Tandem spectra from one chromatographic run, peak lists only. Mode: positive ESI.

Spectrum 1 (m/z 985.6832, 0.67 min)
<peaks>
985.6835; 23
610.4311; 73
235.1795; 100
</peaks>

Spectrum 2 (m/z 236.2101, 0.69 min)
<peaks>
87.1014; 59
86.0985; 100
59.0716; 2
58.0683; 7
</peaks>

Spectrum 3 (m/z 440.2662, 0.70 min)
<peaks>
440.2655; 63
423.2302; 28
311.1137; 41
198.9923; 100
180.9836; 27
180.9718; 8
113.1404; 31
99.0065; 9
71.0905; 2
</peaks>

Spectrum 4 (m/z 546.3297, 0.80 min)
<peaks>
366.1419; 12
365.1541; 31
235.1808; 100
114.0927; 4
86.0992; 25
</peaks>

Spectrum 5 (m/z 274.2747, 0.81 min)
<peaks>
274.2740; 26
212.2385; 7
167.9937; 100
107.0488; 5
</peaks>

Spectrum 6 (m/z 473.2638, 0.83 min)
<peaks>
473.2674; 100
413.0488; 3
386.2378; 5
386.2226; 9
371.1649; 6
371.1214; 11
315.1763; 3
235.1793; 4
120.0812; 5
59.0694; 2
59.0625; 15
</peaks>

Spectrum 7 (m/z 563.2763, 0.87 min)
<peaks>
563.2723; 100
544.8655; 1
503.1435; 1
503.0942; 3
503.0659; 2
501.1383; 3
483.4098; 2
443.1812; 3
442.9064; 2
414.9432; 2
235.1815; 3
235.1719; 1
187.0700; 2
59.0649; 8
</peaks>

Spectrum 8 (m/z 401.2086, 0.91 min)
<peaks>
401.2115; 100
384.2822; 21
341.0839; 17
341.0163; 9
296.9564; 36
271.9866; 6
271.1470; 6
89.1171; 4
88.1153; 4
88.1106; 5
59.0625; 35
</peaks>

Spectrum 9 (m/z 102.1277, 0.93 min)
<peaks>
102.1296; 100
60.0851; 20
60.0478; 35
53.0031; 1
</peaks>

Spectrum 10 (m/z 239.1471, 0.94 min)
<peaks>
239.1448; 100
197.0952; 19
127.0503; 45
84.0789; 4
</peaks>

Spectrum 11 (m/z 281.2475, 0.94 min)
<peaks>
281.2517; 100
220.9028; 8
179.0943; 4
161.0395; 14
160.9996; 14
159.0673; 4
159.0298; 11
149.0161; 14
135.1154; 10
100.9739; 25
98.9772; 30
84.0582; 8
79.0546; 2
57.0733; 4
</peaks>

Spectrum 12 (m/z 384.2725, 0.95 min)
<peaks>
384.2748; 100
367.2896; 3
288.9336; 4
255.1199; 40
227.1276; 31
165.0947; 4
73.0307; 8
</peaks>

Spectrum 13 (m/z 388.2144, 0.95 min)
<peaks>
388.2130; 100
371.3147; 14
371.2374; 21
163.0860; 9
121.0620; 2
60.0854; 1
</peaks>

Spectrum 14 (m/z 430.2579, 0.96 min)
<peaks>
430.2621; 100
102.1282; 13
88.1140; 40
</peaks>

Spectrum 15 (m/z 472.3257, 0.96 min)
<peaks>
472.3250; 100
427.3038; 16
315.1947; 19
315.1783; 7
</peaks>

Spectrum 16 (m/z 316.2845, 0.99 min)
<peaks>
316.2841; 17
299.2572; 44
281.2498; 100
281.2120; 5
263.2382; 16
245.2305; 3
235.2484; 5
195.9189; 4
161.1354; 4
147.1139; 3
141.1257; 3
123.1196; 3
109.0991; 4
97.1019; 3
83.0862; 4
81.0762; 4
69.0707; 3
57.0762; 3
</peaks>

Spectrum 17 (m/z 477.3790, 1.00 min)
<peaks>
477.3820; 100
102.1285; 15
</peaks>

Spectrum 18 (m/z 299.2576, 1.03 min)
<peaks>
299.2613; 66
281.2492; 100
263.2445; 10
243.0599; 10
187.0002; 73
151.0273; 12
130.9376; 35
109.0998; 10
55.0573; 2
</peaks>

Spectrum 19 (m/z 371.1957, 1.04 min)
<peaks>
310.8915; 15
128.9615; 13
59.0684; 52
59.0619; 100
55.0568; 8
</peaks>

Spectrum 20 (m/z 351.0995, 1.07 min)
<peaks>
351.2863; 5
351.2730; 33
351.2175; 42
351.1699; 19
351.1012; 100
350.9848; 23
</peaks>

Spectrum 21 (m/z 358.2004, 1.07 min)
<peaks>
341.0956; 100
341.0797; 15
313.1476; 30
91.0521; 2
</peaks>

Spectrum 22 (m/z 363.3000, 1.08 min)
<peaks>
363.2972; 100
290.2202; 23
290.2090; 17
242.9910; 25
242.9716; 26
241.0182; 5
198.9807; 20
</peaks>

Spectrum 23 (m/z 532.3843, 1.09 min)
<peaks>
532.3851; 100
530.6781; 3
515.3550; 29
403.2398; 14
277.2269; 1
177.1150; 1
165.0924; 1
147.0802; 2
133.0853; 1
121.0561; 1
89.0691; 1
89.0577; 1
</peaks>

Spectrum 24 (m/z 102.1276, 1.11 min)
<peaks>
102.1302; 100
60.0841; 22
60.0477; 35
58.0683; 1
57.0741; 1
</peaks>

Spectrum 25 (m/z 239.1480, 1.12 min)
<peaks>
239.1512; 100
170.0826; 8
155.0406; 7
152.9118; 4
105.0350; 21
</peaks>

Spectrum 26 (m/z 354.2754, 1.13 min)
<peaks>
337.2726; 17
319.2196; 27
312.1841; 5
253.1550; 10
225.1045; 14
207.1045; 24
127.0828; 3
103.0727; 12
88.1135; 100
59.0504; 2
</peaks>

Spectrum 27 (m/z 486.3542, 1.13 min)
<peaks>
469.3105; 32
199.0856; 5
100.1097; 30
88.1121; 100
</peaks>

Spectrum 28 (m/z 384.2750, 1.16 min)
<peaks>
384.2763; 100
302.1741; 5
302.1417; 10
301.1592; 10
255.1256; 28
227.1277; 12
165.0915; 2
121.0664; 8
88.1139; 3
73.0295; 11
57.0698; 2
</peaks>

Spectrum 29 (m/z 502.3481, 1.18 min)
<peaks>
493.8139; 22
442.0063; 10
361.2759; 100
361.2561; 18
89.0604; 5
88.1145; 14
67.0555; 16
</peaks>

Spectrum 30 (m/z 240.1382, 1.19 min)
<peaks>
240.1382; 62
223.1196; 100
195.1213; 50
133.0769; 5
127.0841; 37
85.0390; 13
73.0299; 12
</peaks>

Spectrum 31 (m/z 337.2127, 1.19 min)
<peaks>
337.2122; 100
236.1778; 39
216.9491; 67
59.0645; 44
</peaks>

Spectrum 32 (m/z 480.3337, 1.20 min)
<peaks>
480.3352; 100
471.8266; 22
408.7531; 13
207.0426; 10
</peaks>

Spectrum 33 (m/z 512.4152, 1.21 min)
<peaks>
512.4203; 100
495.4008; 13
495.3741; 9
495.2173; 100
452.1801; 4
385.1678; 8
377.1438; 12
376.1344; 11
340.2833; 4
327.2100; 5
327.1944; 39
88.1126; 9
</peaks>

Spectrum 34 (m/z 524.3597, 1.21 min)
<peaks>
524.3610; 100
515.8369; 12
420.1530; 5
</peaks>

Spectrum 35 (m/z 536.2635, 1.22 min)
<peaks>
536.2585; 72
519.2526; 24
519.2344; 100
414.9500; 7
257.9731; 6
133.0622; 4
105.0714; 16
105.0670; 7
</peaks>

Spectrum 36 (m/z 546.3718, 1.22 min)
<peaks>
546.3790; 44
529.3851; 9
529.2699; 4
529.2309; 35
529.1929; 100
451.1378; 8
411.1138; 51
409.2083; 12
255.1066; 3
247.2109; 3
184.0730; 3
177.1152; 5
133.0835; 7
119.0905; 4
105.0709; 8
</peaks>

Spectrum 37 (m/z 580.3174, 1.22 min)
<peaks>
580.3150; 100
88.1138; 20
</peaks>

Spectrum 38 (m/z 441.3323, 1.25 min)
<peaks>
441.3360; 100
380.9753; 12
380.9557; 31
338.9966; 44
321.0423; 21
320.9741; 21
277.0025; 30
172.9418; 81
102.1310; 18
88.1146; 6
59.0643; 38
</peaks>

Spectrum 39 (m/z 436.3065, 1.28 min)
<peaks>
427.7934; 55
353.1833; 100
133.0885; 31
</peaks>

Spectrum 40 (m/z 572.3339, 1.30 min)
<peaks>
572.3353; 100
212.2341; 2
184.0744; 31
124.9976; 1
86.0987; 1
</peaks>

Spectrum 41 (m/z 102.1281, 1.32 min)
<peaks>
102.1295; 100
60.0840; 18
60.0472; 31
58.0699; 2
</peaks>

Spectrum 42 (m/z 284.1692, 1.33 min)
<peaks>
284.1696; 89
267.1468; 66
239.1458; 100
177.1141; 17
133.0875; 15
89.0575; 8
88.1135; 8
73.0310; 15
</peaks>

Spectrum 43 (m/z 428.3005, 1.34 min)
<peaks>
428.2985; 100
369.1323; 3
307.9443; 4
299.1484; 27
271.1506; 44
267.1655; 5
165.0932; 13
121.0698; 6
102.1275; 8
100.1083; 11
88.1100; 15
73.0295; 1
</peaks>

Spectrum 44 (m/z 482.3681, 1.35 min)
<peaks>
482.3641; 83
465.3419; 45
283.1648; 3
227.1999; 100
</peaks>

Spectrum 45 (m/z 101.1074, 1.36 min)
<peaks>
101.1097; 100
84.0915; 29
59.0634; 23
56.0587; 20
55.0548; 6
</peaks>

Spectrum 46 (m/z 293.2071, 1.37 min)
<peaks>
293.2104; 30
235.1941; 27
210.1575; 25
149.0220; 100
86.0967; 8
</peaks>

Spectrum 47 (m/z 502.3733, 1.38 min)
<peaks>
502.3772; 100
485.3493; 50
361.2745; 2
359.2036; 21
315.1841; 3
291.2318; 13
247.2069; 4
209.1265; 2
209.1132; 1
177.1138; 2
165.0868; 4
133.0839; 2
121.0670; 5
89.0631; 1
88.1169; 2
88.1105; 1
71.0894; 3
</peaks>

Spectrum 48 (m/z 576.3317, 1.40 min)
<peaks>
576.3288; 100
559.3740; 1
531.1773; 2
530.2620; 3
516.1700; 1
516.0770; 3
496.4236; 4
479.3985; 12
455.9016; 3
435.2357; 1
336.1380; 1
88.1129; 28
</peaks>

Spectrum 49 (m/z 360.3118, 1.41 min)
<peaks>
343.1888; 14
343.1588; 7
343.1418; 14
240.9818; 30
163.0749; 100
105.0324; 44
88.1129; 21
</peaks>

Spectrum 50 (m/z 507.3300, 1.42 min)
<peaks>
507.3248; 77
490.2365; 100
490.2136; 14
425.1658; 13
370.1760; 6
366.2696; 29
250.1201; 8
105.0685; 10
89.0640; 6
</peaks>

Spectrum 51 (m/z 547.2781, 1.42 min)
<peaks>
530.3823; 86
487.1998; 15
485.0837; 15
404.2415; 21
383.1351; 100
338.9882; 19
184.0714; 14
148.0888; 8
133.0836; 39
89.0597; 10
59.0630; 34
</peaks>

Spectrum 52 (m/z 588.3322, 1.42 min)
<peaks>
588.3337; 100
528.0725; 10
489.2175; 13
100.1126; 4
</peaks>

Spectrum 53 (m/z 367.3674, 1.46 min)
<peaks>
349.2138; 25
307.0150; 35
280.1036; 100
279.1041; 59
265.9498; 7
181.0863; 6
100.1114; 27
89.1164; 4
88.1142; 56
84.0838; 12
59.0623; 15
</peaks>

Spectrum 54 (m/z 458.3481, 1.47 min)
<peaks>
458.3441; 100
441.3365; 8
441.3120; 53
315.1777; 41
165.0869; 8
133.0923; 2
100.1183; 3
88.1100; 2
57.0762; 3
</peaks>

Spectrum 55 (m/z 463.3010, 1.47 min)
<peaks>
463.2953; 100
446.1372; 3
298.9574; 3
278.8766; 10
88.1139; 13
</peaks>

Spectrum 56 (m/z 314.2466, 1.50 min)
<peaks>
314.2478; 100
297.2408; 60
297.1946; 8
279.2282; 32
279.1492; 12
253.9064; 4
253.8839; 11
205.0864; 10
194.1486; 16
193.9716; 7
180.1390; 22
159.1141; 6
152.1054; 6
150.0258; 9
149.0218; 14
92.0580; 4
91.0582; 4
57.0763; 9
</peaks>

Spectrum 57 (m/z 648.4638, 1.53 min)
<peaks>
648.4692; 100
631.4483; 14
631.4224; 3
587.4085; 5
349.2767; 3
305.2550; 4
177.1077; 3
133.0785; 2
121.0656; 1
</peaks>

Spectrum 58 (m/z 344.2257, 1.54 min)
<peaks>
344.2265; 13
327.2129; 6
327.1938; 2
327.0794; 100
327.0332; 4
327.0110; 76
251.0002; 35
174.9927; 54
152.0674; 3
98.9845; 39
</peaks>

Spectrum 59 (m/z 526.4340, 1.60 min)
<peaks>
526.4357; 100
509.3970; 40
466.1331; 27
133.0845; 4
88.1215; 5
88.1142; 2
</peaks>

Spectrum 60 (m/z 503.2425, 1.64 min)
<peaks>
503.2390; 100
256.9598; 16
105.0659; 5
</peaks>

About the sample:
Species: Homo sapiens
This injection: method: QTOF positive mode; treatment: one hour after acute exercise; material: subcutaneous adipose tissue
Dataset: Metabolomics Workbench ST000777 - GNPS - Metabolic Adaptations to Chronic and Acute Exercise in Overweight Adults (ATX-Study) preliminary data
